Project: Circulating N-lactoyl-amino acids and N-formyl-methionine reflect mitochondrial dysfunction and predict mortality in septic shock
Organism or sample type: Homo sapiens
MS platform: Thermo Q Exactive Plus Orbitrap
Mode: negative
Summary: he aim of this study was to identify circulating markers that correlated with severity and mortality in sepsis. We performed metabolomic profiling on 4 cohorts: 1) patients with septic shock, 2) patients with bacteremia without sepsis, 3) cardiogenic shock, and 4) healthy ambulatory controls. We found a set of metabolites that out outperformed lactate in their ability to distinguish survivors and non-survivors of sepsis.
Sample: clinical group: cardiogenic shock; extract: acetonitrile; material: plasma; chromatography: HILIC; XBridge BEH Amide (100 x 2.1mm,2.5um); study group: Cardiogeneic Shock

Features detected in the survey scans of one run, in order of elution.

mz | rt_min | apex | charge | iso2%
429.050 | 4.31 | 3.6e4 | - | -
140.010 | 4.33 | 9.1e5 | - | -
487.132 | 4.33 | 5.0e5 | - | -
306.058 | 4.33 | 4.5e5 | - | -
253.108 | 4.33 | 4.4e5 | - | -
449.068 | 4.33 | 4.0e5 | 1 | -
509.114 | 4.33 | 3.0e5 | - | -
325.065 | 4.33 | 2.8e5 | - | -
97.041 | 4.33 | 2.4e5 | - | -
204.998 | 4.33 | 2.0e5 | - | -
327.024 | 4.33 | 1.7e5 | - | -
244.059 | 4.33 | 1.6e5 | - | -
200.104 | 4.33 | 1.3e5 | - | -
199.098 | 4.33 | 1.3e5 | - | -
541.266 | 4.33 | 1.2e5 | - | -
294.113 | 4.33 | 7.7e4 | - | -
327.045 | 4.33 | 7.1e4 | - | -
279.039 | 4.33 | 6.9e4 | - | -
329.021 | 4.33 | 6.9e4 | - | -
122.025 | 4.33 | 6.4e4 | - | -
360.998 | 4.33 | 5.2e4 | - | -
122.000 | 4.33 | 4.7e4 | - | -
342.987 | 4.33 | 4.4e4 | - | -
427.085 | 4.35 | 7.4e5 | 1 | -
389.021 | 4.35 | 5.4e5 | 1 | -
384.080 | 4.35 | 3.4e5 | - | -
184.013 | 4.35 | 3.3e5 | - | -
97.005 | 4.35 | 3.3e5 | - | -
240.975 | 4.35 | 2.7e5 | - | -
242.049 | 4.35 | 2.5e5 | - | -
227.129 | 4.35 | 2.1e5 | - | -
265.019 | 4.35 | 1.6e5 | - | -
261.124 | 4.35 | 1.1e5 | - | -
242.972 | 4.35 | 8.8e4 | - | -
112.999 | 4.35 | 7.7e4 | - | -
161.009 | 4.35 | 6.3e4 | - | -
267.994 | 4.35 | 5.7e4 | - | -
120.057 | 4.35 | 5.2e4 | - | -
531.071 | 4.35 | 5.1e4 | - | -
269.035 | 4.35 | 4.6e4 | - | -
309.668 | 4.35 | 4.1e4 | - | -
287.001 | 4.35 | 3.8e4 | - | -
85.005 | 4.37 | 6.3e5 | - | -
146.046 | 4.37 | 5.5e5 | - | -
139.026 | 4.37 | 5.1e5 | - | -
96.021 | 4.37 | 2.7e5 | - | -
367.039 | 4.37 | 2.2e5 | - | -
254.080 | 4.37 | 2.1e5 | - | -
312.109 | 4.37 | 2.1e5 | - | -
119.030 | 4.37 | 1.5e5 | - | -
527.213 | 4.37 | 1.1e5 | - | -
300.952 | 4.37 | 8.9e4 | - | -
539.250 | 4.37 | 8.7e4 | - | -
595.026 | 4.37 | 7.9e4 | - | -
227.044 | 4.37 | 4.5e4 | - | -
88.049 | 4.37 | 4.3e4 | - | -
404.995 | 4.37 | 4.2e4 | - | -
471.024 | 4.37 | 4.2e4 | - | -
88.997 | 4.37 | 3.5e4 | - | -
613.359 | 4.39 | 7.8e5 | 1 | -
217.053 | 4.39 | 5.0e5 | - | -
220.063 | 4.39 | 4.9e5 | - | -
72.993 | 4.39 | 3.1e5 | - | -
244.094 | 4.39 | 3.0e5 | - | -
246.067 | 4.39 | 2.5e5 | - | -
325.040 | 4.39 | 2.3e5 | - | -
231.068 | 4.39 | 2.2e5 | - | -
363.105 | 4.39 | 1.9e5 | - | -
318.997 | 4.39 | 1.7e5 | - | -
219.066 | 4.39 | 1.7e5 | - | -
356.099 | 4.39 | 1.6e5 | - | -
154.062 | 4.39 | 1.6e5 | - | -
385.086 | 4.39 | 1.5e5 | - | -
300.039 | 4.39 | 1.2e5 | - | -
216.056 | 4.39 | 9.9e4 | - | -
281.034 | 4.39 | 9.4e4 | - | -
265.056 | 4.39 | 6.7e4 | - | -
116.934 | 4.39 | 6.6e4 | - | -
222.013 | 4.39 | 6.5e4 | - | -
201.958 | 4.39 | 6.2e4 | - | -
347.022 | 4.39 | 6.1e4 | - | -
127.040 | 4.39 | 5.9e4 | - | -
207.088 | 4.39 | 5.1e4 | - | -
369.004 | 4.39 | 4.5e4 | - | -
767.350 | 4.39 | 4.3e4 | - | -
157.062 | 4.39 | 3.6e4 | - | -
225.113 | 4.41 | 5.6e5 | 1 | -
158.082 | 4.41 | 4.7e5 | - | -
216.088 | 4.41 | 4.2e5 | - | -
261.029 | 4.41 | 2.0e5 | - | -
376.200 | 4.41 | 2.0e5 | 2 | -
269.140 | 4.41 | 1.7e5 | - | -
176.994 | 4.41 | 1.7e5 | - | -
138.023 | 4.41 | 1.7e5 | - | -
223.009 | 4.41 | 1.6e5 | - | -
277.074 | 4.41 | 1.2e5 | - | -
109.041 | 4.41 | 1.1e5 | - | -
159.028 | 4.41 | 9.6e4 | - | -
303.072 | 4.41 | 8.3e4 | - | -
178.991 | 4.41 | 5.8e4 | - | -
262.956 | 4.41 | 4.6e4 | - | -
271.032 | 4.41 | 4.5e4 | - | -
195.906 | 4.41 | 4.0e4 | - | -
187.098 | 4.41 | 3.7e4 | - | -
344.959 | 4.41 | 3.5e4 | - | -
131.084 | 4.43 | 2.4e5 | - | -
194.906 | 4.43 | 2.1e5 | - | -
208.935 | 4.43 | 1.7e5 | - | -
156.067 | 4.43 | 1.3e5 | - | -
195.064 | 4.43 | 1.0e5 | - | -
155.108 | 4.43 | 6.0e4 | - | -
415.161 | 4.43 | 5.8e4 | - | -
130.931 | 4.43 | 5.2e4 | - | -
110.036 | 4.43 | 4.3e4 | - | -
268.991 | 4.43 | 4.3e4 | - | -
322.978 | 4.43 | 3.6e4 | - | -
212.091 | 4.45 | 4.0e5 | - | -
212.024 | 4.45 | 3.3e5 | - | -
174.077 | 4.45 | 3.1e5 | - | -
119.031 | 4.45 | 2.5e5 | - | -
267.124 | 4.45 | 2.5e5 | - | -
172.062 | 4.45 | 2.2e5 | - | -
219.078 | 4.45 | 1.6e5 | - | -
251.077 | 4.45 | 1.6e5 | - | -
233.026 | 4.45 | 1.5e5 | - | -
170.080 | 4.45 | 1.3e5 | - | -
223.098 | 4.45 | 1.2e5 | - | -
146.966 | 4.45 | 7.7e4 | - | -
157.037 | 4.45 | 7.6e4 | - | -
174.041 | 4.45 | 7.3e4 | - | -
188.046 | 4.45 | 7.3e4 | - | -
122.025 | 4.45 | 7.0e4 | - | -
235.023 | 4.45 | 6.2e4 | - | -
309.086 | 4.45 | 5.8e4 | - | -
156.965 | 4.45 | 5.5e4 | - | -
119.947 | 4.45 | 5.5e4 | - | -
197.049 | 4.45 | 5.4e4 | - | -
252.083 | 4.45 | 5.2e4 | - | -
185.023 | 4.45 | 4.5e4 | - | -
246.981 | 4.47 | 2.0e5 | - | -
181.037 | 4.47 | 1.4e5 | - | -
146.082 | 4.47 | 1.2e5 | - | -
204.971 | 4.47 | 1.2e5 | - | -
236.971 | 4.47 | 1.1e5 | - | -
300.084 | 4.47 | 9.6e4 | - | -
335.650 | 4.47 | 8.7e4 | - | -
263.013 | 4.47 | 8.3e4 | - | -
200.043 | 4.47 | 7.0e4 | - | -
328.984 | 4.47 | 6.6e4 | - | -
222.937 | 4.47 | 5.8e4 | - | -
141.011 | 4.47 | 4.8e4 | - | -
141.023 | 4.47 | 4.7e4 | - | -
345.016 | 4.47 | 3.8e4 | - | -
351.178 | 4.47 | 3.8e4 | - | -
143.916 | 4.47 | 3.5e4 | - | -
98.025 | 4.49 | 5.3e5 | - | -
124.002 | 4.49 | 3.1e5 | - | -
152.996 | 4.49 | 3.1e5 | - | -
98.949 | 4.49 | 2.5e5 | - | -
182.044 | 4.49 | 1.3e5 | - | -
242.065 | 4.49 | 1.2e5 | - | -
218.020 | 4.49 | 1.1e5 | - | -
100.946 | 4.49 | 8.7e4 | - | -
282.156 | 4.49 | 7.1e4 | - | -
286.974 | 4.49 | 5.9e4 | - | -
264.047 | 4.49 | 5.7e4 | - | -
217.961 | 4.49 | 3.6e4 | - | -
161.046 | 4.51 | 9.7e5 | 1 | -
205.035 | 4.51 | 8.5e5 | 1 | -
283.079 | 4.51 | 5.2e5 | 1 | -
282.005 | 4.51 | 4.7e5 | 1 | -
211.082 | 4.51 | 4.7e5 | - | -
381.152 | 4.51 | 4.6e5 | 1 | -
171.041 | 4.51 | 2.2e5 | - | -
293.105 | 4.51 | 2.1e5 | - | -
275.071 | 4.51 | 1.8e5 | - | -
252.089 | 4.51 | 1.4e5 | - | -
220.083 | 4.51 | 1.4e5 | - | -
249.079 | 4.51 | 1.3e5 | - | -
194.067 | 4.51 | 1.2e5 | - | -
312.130 | 4.51 | 9.4e4 | - | -
255.035 | 4.51 | 8.4e4 | - | -
309.100 | 4.51 | 6.9e4 | - | -
490.129 | 4.51 | 6.3e4 | - | -
280.104 | 4.51 | 6.1e4 | - | -
262.019 | 4.51 | 5.8e4 | - | -
364.009 | 4.51 | 5.5e4 | - | -
321.998 | 4.51 | 5.4e4 | - | -
220.945 | 4.51 | 4.5e4 | - | -
302.055 | 4.51 | 4.4e4 | - | -
339.964 | 4.51 | 4.1e4 | - | -
311.116 | 4.53 | 9.4e5 | - | -
82.954 | 4.53 | 7.1e5 | - | -
93.046 | 4.53 | 4.8e5 | - | -
337.125 | 4.53 | 1.8e5 | - | -
268.104 | 4.53 | 1.4e5 | - | -
233.057 | 4.53 | 1.4e5 | - | -
126.056 | 4.53 | 1.0e5 | - | -
193.035 | 4.53 | 9.6e4 | - | -
176.056 | 4.53 | 9.5e4 | - | -
304.044 | 4.53 | 8.2e4 | - | -
250.987 | 4.53 | 8.0e4 | - | -
215.129 | 4.53 | 6.2e4 | - | -
317.051 | 4.53 | 6.1e4 | - | -
297.979 | 4.53 | 4.4e4 | - | -
278.093 | 4.55 | 5.9e5 | - | -
146.046 | 4.55 | 4.1e5 | - | -
138.017 | 4.55 | 2.5e5 | - | -
230.047 | 4.55 | 2.5e5 | - | -
155.046 | 4.55 | 1.9e5 | - | -
100.041 | 4.55 | 1.8e5 | - | -
198.038 | 4.55 | 1.7e5 | - | -
220.020 | 4.55 | 1.4e5 | - | -
173.994 | 4.55 | 1.3e5 | - | -
206.002 | 4.55 | 9.8e4 | - | -
271.104 | 4.55 | 6.4e4 | - | -
76.012 | 4.55 | 5.9e4 | - | -
173.026 | 4.55 | 5.4e4 | - | -
155.033 | 4.55 | 5.1e4 | - | -
232.026 | 4.55 | 4.1e4 | - | -
312.050 | 4.55 | 3.9e4 | - | -
77.021 | 4.57 | 9.9e5 | - | -
340.125 | 4.57 | 6.6e5 | 1 | -
203.037 | 4.57 | 6.3e5 | - | -
367.136 | 4.57 | 5.0e5 | - | -
365.120 | 4.57 | 4.2e5 | - | -
150.040 | 4.57 | 4.1e5 | - | -
246.067 | 4.57 | 3.9e5 | - | -
285.094 | 4.57 | 3.1e5 | - | -
205.049 | 4.57 | 2.6e5 | - | -
223.020 | 4.57 | 2.5e5 | - | -
201.038 | 4.57 | 2.2e5 | - | -
120.996 | 4.57 | 2.0e5 | - | -
176.994 | 4.57 | 2.0e5 | - | -
223.009 | 4.57 | 1.9e5 | - | -
77.007 | 4.57 | 1.5e5 | - | -
290.068 | 4.57 | 1.5e5 | - | -
213.113 | 4.57 | 1.4e5 | - | -
188.036 | 4.57 | 1.3e5 | - | -
319.077 | 4.57 | 7.8e4 | - | -
145.031 | 4.57 | 6.4e4 | - | -
270.039 | 4.57 | 6.1e4 | - | -
204.052 | 4.57 | 5.5e4 | - | -
201.958 | 4.57 | 4.8e4 | - | -
310.108 | 4.57 | 4.8e4 | - | -
233.021 | 4.57 | 4.5e4 | - | -
134.047 | 4.57 | 4.3e4 | - | -
222.098 | 4.59 | 9.9e5 | 1 | -
342.141 | 4.59 | 8.0e5 | - | -
82.030 | 4.59 | 6.0e5 | - | -
181.010 | 4.59 | 3.4e5 | - | -
88.004 | 4.59 | 3.2e5 | - | -
172.062 | 4.59 | 3.0e5 | - | -
217.053 | 4.59 | 2.8e5 | - | -
261.060 | 4.59 | 2.3e5 | - | -
350.126 | 4.59 | 2.1e5 | - | -
220.063 | 4.59 | 1.9e5 | - | -
324.094 | 4.59 | 1.6e5 | - | -
277.074 | 4.59 | 1.3e5 | - | -
283.103 | 4.59 | 1.3e5 | - | -
372.097 | 4.59 | 1.1e5 | - | -
305.023 | 4.59 | 9.1e4 | - | -
226.033 | 4.59 | 6.6e4 | - | -
606.329 | 4.59 | 6.1e4 | - | -
265.056 | 4.59 | 4.8e4 | - | -
303.668 | 4.59 | 3.6e4 | - | -
384.103 | 4.59 | 3.6e4 | - | -
371.149 | 4.61 | 3.5e5 | 1 | -
302.661 | 4.61 | 3.3e5 | 2 | -
307.084 | 4.61 | 3.3e5 | - | -
255.088 | 4.61 | 2.9e5 | - | -
299.098 | 4.61 | 2.5e5 | 1 | -
311.062 | 4.61 | 1.4e5 | - | -
259.013 | 4.61 | 1.3e5 | - | -
331.071 | 4.61 | 1.0e5 | - | -
339.110 | 4.61 | 8.8e4 | - | -
132.030 | 4.61 | 6.1e4 | - | -
201.088 | 4.61 | 4.4e4 | - | -
215.104 | 4.63 | 1.0e6 | 1 | -
157.025 | 4.63 | 9.0e5 | - | -
113.036 | 4.63 | 4.3e5 | - | -
147.066 | 4.63 | 4.3e5 | - | -
300.112 | 4.63 | 4.0e5 | - | -
369.134 | 4.63 | 4.0e5 | 1 | -
113.061 | 4.63 | 2.4e5 | - | -
132.997 | 4.63 | 2.1e5 | - | -
100.986 | 4.63 | 1.9e5 | - | -
211.001 | 4.63 | 1.0e5 | - | -
164.978 | 4.63 | 8.5e4 | - | -
119.078 | 4.63 | 7.6e4 | - | -
125.900 | 4.63 | 7.4e4 | - | -
182.989 | 4.63 | 6.6e4 | - | -
152.007 | 4.63 | 4.5e4 | - | -
148.049 | 4.63 | 4.3e4 | - | -
127.051 | 4.63 | 4.1e4 | - | -
101.061 | 4.65 | 1.0e6 | - | -
103.004 | 4.65 | 8.3e5 | - | -
99.007 | 4.65 | 6.0e5 | - | -
163.061 | 4.65 | 5.3e5 | 1 | -
94.981 | 4.65 | 4.6e5 | - | -
204.088 | 4.65 | 4.3e5 | - | -
102.020 | 4.65 | 3.3e5 | - | -
185.093 | 4.65 | 3.2e5 | - | -
119.017 | 4.65 | 3.0e5 | - | -
326.125 | 4.65 | 2.7e5 | 1 | -
142.087 | 4.65 | 2.7e5 | - | -
291.139 | 4.65 | 2.2e5 | - | -
102.056 | 4.65 | 2.1e5 | - | -
332.145 | 4.65 | 2.1e5 | - | -
172.958 | 4.65 | 2.0e5 | - | -
199.059 | 4.65 | 1.7e5 | - | -
178.072 | 4.65 | 1.6e5 | - | -
178.064 | 4.65 | 1.3e5 | - | -
296.099 | 4.65 | 1.2e5 | - | -
189.067 | 4.65 | 1.1e5 | - | -
145.062 | 4.65 | 8.1e4 | - | -
160.098 | 4.65 | 7.6e4 | - | -
142.996 | 4.65 | 7.6e4 | - | -
144.975 | 4.65 | 7.3e4 | - | -
148.050 | 4.65 | 5.6e4 | - | -
76.970 | 4.65 | 5.5e4 | - | -
196.994 | 4.65 | 5.3e4 | - | -
301.653 | 4.65 | 5.1e4 | - | -
543.281 | 4.65 | 4.8e4 | - | -
235.046 | 4.65 | 4.3e4 | - | -
152.048 | 4.65 | 3.9e4 | - | -
198.114 | 4.67 | 7.5e5 | - | -
334.126 | 4.67 | 3.0e5 | - | -
234.976 | 4.67 | 1.9e5 | - | -
283.030 | 4.67 | 1.4e5 | - | -
188.093 | 4.67 | 1.0e5 | - | -
173.057 | 4.67 | 9.2e4 | - | -
173.082 | 4.67 | 8.6e4 | - | -
250.075 | 4.67 | 5.8e4 | - | -
217.120 | 4.67 | 5.1e4 | - | -
209.067 | 4.67 | 4.7e4 | - | -
225.088 | 4.68 | 1.3e5 | - | -
209.057 | 4.68 | 9.6e4 | - | -
467.156 | 4.68 | 4.7e4 | - | -
227.202 | 4.68 | 4.3e4 | - | -
94.030 | 4.68 | 3.5e4 | - | -
204.014 | 4.70 | 8.6e5 | - | -
264.035 | 4.70 | 4.4e5 | 1 | -
266.014 | 4.70 | 2.4e5 | - | -
226.058 | 4.70 | 2.1e5 | - | -
336.657 | 4.70 | 1.3e5 | 2 | -
286.017 | 4.70 | 1.2e5 | - | -
346.038 | 4.70 | 6.3e4 | - | -
148.040 | 4.70 | 6.1e4 | - | -
182.056 | 4.70 | 5.7e4 | - | -
171.139 | 4.70 | 5.3e4 | - | -
191.108 | 4.70 | 3.8e4 | - | -
111.031 | 4.72 | 3.2e5 | - | -
269.060 | 4.72 | 2.1e5 | 1 | -
181.951 | 4.72 | 2.0e5 | - | -
330.040 | 4.72 | 2.0e5 | - | -
339.056 | 4.72 | 1.7e5 | - | -
530.148 | 4.72 | 1.4e5 | - | -
469.056 | 4.72 | 1.3e5 | - | -
239.991 | 4.72 | 1.1e5 | - | -
608.049 | 4.72 | 8.7e4 | - | -
205.044 | 4.72 | 7.5e4 | - | -
335.079 | 4.72 | 5.1e4 | - | -
592.074 | 4.74 | 5.0e5 | 1 | -
311.666 | 4.74 | 4.6e5 | 2 | -
673.192 | 4.74 | 3.5e5 | 1 | -
322.065 | 4.74 | 3.0e5 | - | -
199.098 | 4.74 | 2.5e5 | - | -
305.039 | 4.74 | 2.1e5 | - | -
403.122 | 4.74 | 1.8e5 | - | -
403.027 | 4.74 | 1.7e5 | - | -
275.071 | 4.74 | 1.5e5 | - | -
624.339 | 4.74 | 1.1e5 | - | -
283.078 | 4.74 | 1.1e5 | - | -
201.113 | 4.74 | 9.4e4 | - | -
189.077 | 4.74 | 7.7e4 | - | -
267.010 | 4.74 | 7.3e4 | - | -
205.119 | 4.74 | 7.2e4 | - | -
198.023 | 4.74 | 6.6e4 | - | -
561.120 | 4.74 | 5.2e4 | - | -
396.120 | 4.74 | 5.2e4 | - | -
337.095 | 4.74 | 4.5e4 | - | -
199.072 | 4.74 | 4.0e4 | - | -
365.071 | 4.76 | 6.8e5 | 1 | -
356.099 | 4.76 | 5.5e5 | 1 | -
214.102 | 4.76 | 4.8e5 | - | -
385.088 | 4.76 | 4.4e5 | 1 | -
112.015 | 4.76 | 3.4e5 | - | -
366.109 | 4.76 | 3.4e5 | - | -
466.206 | 4.76 | 2.2e5 | - | -
343.187 | 4.76 | 2.1e5 | - | -
140.023 | 4.76 | 2.0e5 | - | -
327.065 | 4.76 | 1.9e5 | - | -
323.161 | 4.76 | 1.6e5 | - | -
397.116 | 4.76 | 1.5e5 | - | -
162.023 | 4.76 | 1.5e5 | - | -
181.064 | 4.76 | 1.2e5 | - | -
106.044 | 4.76 | 9.6e4 | - | -
245.043 | 4.76 | 9.4e4 | - | -
93.035 | 4.76 | 8.6e4 | - | -
